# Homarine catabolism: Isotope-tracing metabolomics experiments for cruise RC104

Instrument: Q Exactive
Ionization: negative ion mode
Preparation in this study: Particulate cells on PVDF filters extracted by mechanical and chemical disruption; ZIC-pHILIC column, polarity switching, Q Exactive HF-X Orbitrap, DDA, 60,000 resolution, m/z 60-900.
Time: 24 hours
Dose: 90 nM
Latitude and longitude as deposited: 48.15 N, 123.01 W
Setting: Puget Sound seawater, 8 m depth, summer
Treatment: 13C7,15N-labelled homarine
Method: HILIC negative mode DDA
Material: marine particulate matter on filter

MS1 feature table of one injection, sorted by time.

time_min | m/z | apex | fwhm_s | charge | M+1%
1.50 | 387.1695 | 5.8e4 | 15 | 1 | 29
1.50 | 134.0349 | 5.6e4 | 10 | - | -
1.50 | 136.0506 | 5.3e4 | 10 | - | -
1.50 | 329.1759 | 4.7e4 | 29 | - | -
1.50 | 111.0552 | 4.4e4 | 10 | - | -
1.50 | 213.1853 | 4.3e4 | 22 | - | -
1.50 | 125.8991 | 3.4e4 | 26 | - | -
1.50 | 138.0663 | 3.0e4 | 11 | - | -
1.50 | 311.2227 | 2.1e4 | 26 | - | -
1.50 | 108.0191 | 2.0e4 | 22 | - | -
1.50 | 203.0132 | 1.8e4 | 11 | - | -
1.50 | 87.0075 | 1.4e4 | 47 | - | -
1.52 | 123.9009 | 6.6e4 | 60 | - | -
1.52 | 343.2277 | 6.6e4 | 25 | - | -
1.52 | 313.1809 | 6.0e4 | 22 | - | -
1.52 | 329.1275 | 5.9e4 | 10 | - | -
1.52 | 212.1309 | 4.0e4 | 68 | - | -
1.52 | 193.1227 | 3.1e4 | 20 | - | -
1.52 | 288.1688 | 2.0e4 | 14 | - | -
1.52 | 327.1600 | 1.8e4 | 25 | - | -
1.52 | 271.1703 | 1.4e4 | 13 | - | -
1.54 | 375.2176 | 8.6e4 | 25 | 1 | 31
1.54 | 337.2384 | 4.6e4 | 25 | - | -
1.54 | 212.1323 | 4.1e4 | 37 | - | -
1.54 | 61.0361 | 3.8e4 | 32 | - | -
1.54 | 241.1805 | 3.3e4 | 18 | - | -
1.54 | 401.0877 | 2.1e4 | 19 | - | -
1.54 | 294.1793 | 2.1e4 | 20 | - | -
1.54 | 222.1575 | 2.1e4 | 26 | - | -
1.57 | 323.2227 | 9.9e4 | 20 | 1 | 28
1.57 | 162.9815 | 8.1e4 | 12 | - | -
1.57 | 118.9914 | 3.2e4 | 11 | - | -
1.57 | 243.1752 | 2.4e4 | 22 | - | -
1.57 | 212.0247 | 2.0e4 | 19 | - | -
1.57 | 219.0854 | 1.9e4 | 12 | - | -
1.57 | 139.9745 | 1.8e4 | 19 | - | -
1.57 | 343.1550 | 1.5e4 | 26 | - | -
1.59 | 249.1494 | 8.6e4 | 22 | 1 | 20
1.59 | 303.1601 | 7.7e4 | 20 | 1 | 29
1.59 | 391.2126 | 4.4e4 | 27 | - | -
